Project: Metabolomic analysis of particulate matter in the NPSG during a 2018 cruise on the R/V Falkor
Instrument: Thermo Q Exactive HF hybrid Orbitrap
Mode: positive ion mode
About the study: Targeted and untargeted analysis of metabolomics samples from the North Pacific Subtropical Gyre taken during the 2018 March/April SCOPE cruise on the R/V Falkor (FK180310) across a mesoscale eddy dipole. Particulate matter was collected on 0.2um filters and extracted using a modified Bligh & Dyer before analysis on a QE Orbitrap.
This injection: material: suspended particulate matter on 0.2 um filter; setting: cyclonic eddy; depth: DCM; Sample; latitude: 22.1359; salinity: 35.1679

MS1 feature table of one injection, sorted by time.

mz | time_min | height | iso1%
857.739 | 20.76 | 1.4e5 | -
606.296 | 20.76 | 1.3e5 | -
316.907 | 20.76 | 1.1e5 | -
466.858 | 20.77 | 3.0e5 | -
129.062 | 20.77 | 2.4e5 | -
726.790 | 20.77 | 2.2e5 | -
646.313 | 20.77 | 1.6e5 | -
294.952 | 20.77 | 1.6e5 | -
888.745 | 20.77 | 1.1e5 | -
622.859 | 20.79 | 1.4e5 | -
684.799 | 20.80 | 2.1e5 | -
748.772 | 20.80 | 1.9e5 | -
400.871 | 20.80 | 1.7e5 | -
94.930 | 20.80 | 1.5e5 | -
582.840 | 20.80 | 1.2e5 | -
251.896 | 20.80 | 1.1e5 | -
593.807 | 20.82 | 2.5e5 | -
765.743 | 20.82 | 1.8e5 | -
61.975 | 20.82 | 7.9e4 | -
719.304 | 20.83 | 3.0e5 | -
832.815 | 20.83 | 1.8e5 | -
616.816 | 20.83 | 1.7e5 | -
868.732 | 20.83 | 1.6e5 | -
509.348 | 20.83 | 1.6e5 | -
638.799 | 20.83 | 1.5e5 | -
571.811 | 20.83 | 1.3e5 | -
883.764 | 20.83 | 1.3e5 | -
717.774 | 20.85 | 1.6e5 | -
792.797 | 20.86 | 1.7e5 | -
761.295 | 20.86 | 1.5e5 | -
780.838 | 20.86 | 1.3e5 | -
253.963 | 20.88 | 1.2e5 | -
94.547 | 20.89 | 1.9e5 | -
827.742 | 20.89 | 1.5e5 | -
604.321 | 20.89 | 1.5e5 | -
505.843 | 20.89 | 1.5e5 | -
706.778 | 20.89 | 1.0e5 | -
359.896 | 20.91 | 1.3e5 | -
358.854 | 20.91 | 1.2e5 | -
97.065 | 20.91 | 1.1e5 | -
292.883 | 20.92 | 2.4e5 | -
209.942 | 20.92 | 1.8e5 | -
795.741 | 20.92 | 1.7e5 | -
549.806 | 20.92 | 1.4e5 | -
235.850 | 20.92 | 1.1e5 | -
834.287 | 20.94 | 2.7e5 | -
128.845 | 20.94 | 2.5e5 | -
315.907 | 20.94 | 2.4e5 | -
668.296 | 20.94 | 1.7e5 | -
822.746 | 20.94 | 1.7e5 | -
531.330 | 20.94 | 1.5e5 | -
542.821 | 20.95 | 1.4e5 | -
865.786 | 20.97 | 2.6e5 | -
647.783 | 20.97 | 2.3e5 | -
750.804 | 20.97 | 2.1e5 | -
814.278 | 20.97 | 2.0e5 | -
664.790 | 20.97 | 1.5e5 | -
171.149 | 20.97 | 1.2e5 | -
463.873 | 20.97 | 9.6e4 | -
540.349 | 20.98 | 2.0e5 | -
708.814 | 20.98 | 2.0e5 | -
747.797 | 20.98 | 1.3e5 | -
805.761 | 20.99 | 2.1e5 | -
857.739 | 20.99 | 1.9e5 | -
832.816 | 20.99 | 1.9e5 | -
660.780 | 20.99 | 1.7e5 | -
750.304 | 21.01 | 2.9e5 | -
761.796 | 21.01 | 2.8e5 | -
845.777 | 21.01 | 1.6e5 | -
527.825 | 21.01 | 1.3e5 | -
542.322 | 21.02 | 2.7e5 | -
834.787 | 21.02 | 2.5e5 | -
731.764 | 21.02 | 2.4e5 | -
666.822 | 21.02 | 1.9e5 | -
810.771 | 21.02 | 1.5e5 | -
360.923 | 21.02 | 1.5e5 | -
567.843 | 21.02 | 1.5e5 | -
718.836 | 21.04 | 3.1e5 | -
780.714 | 21.04 | 1.9e5 | -
237.110 | 21.04 | 1.8e5 | -
61.975 | 21.04 | 1.2e5 | -
624.831 | 21.04 | 1.2e5 | -
102.975 | 21.05 | 3.1e5 | -
236.072 | 21.05 | 3.0e5 | -
719.304 | 21.05 | 2.2e5 | -
562.331 | 21.05 | 2.2e5 | -
316.908 | 21.05 | 1.2e5 | -
721.779 | 21.07 | 2.9e5 | -
635.323 | 21.07 | 1.8e5 | -
400.871 | 21.07 | 1.7e5 | -
551.340 | 21.07 | 1.7e5 | -
740.818 | 21.07 | 1.6e5 | -
74.061 | 21.07 | 1.4e5 | -
790.324 | 21.10 | 3.1e5 | 77
145.980 | 21.10 | 2.4e5 | -
657.304 | 21.10 | 2.2e5 | -
876.278 | 21.10 | 2.0e5 | -
797.809 | 21.10 | 1.9e5 | -
708.814 | 21.10 | 1.7e5 | -
844.731 | 21.10 | 1.5e5 | -
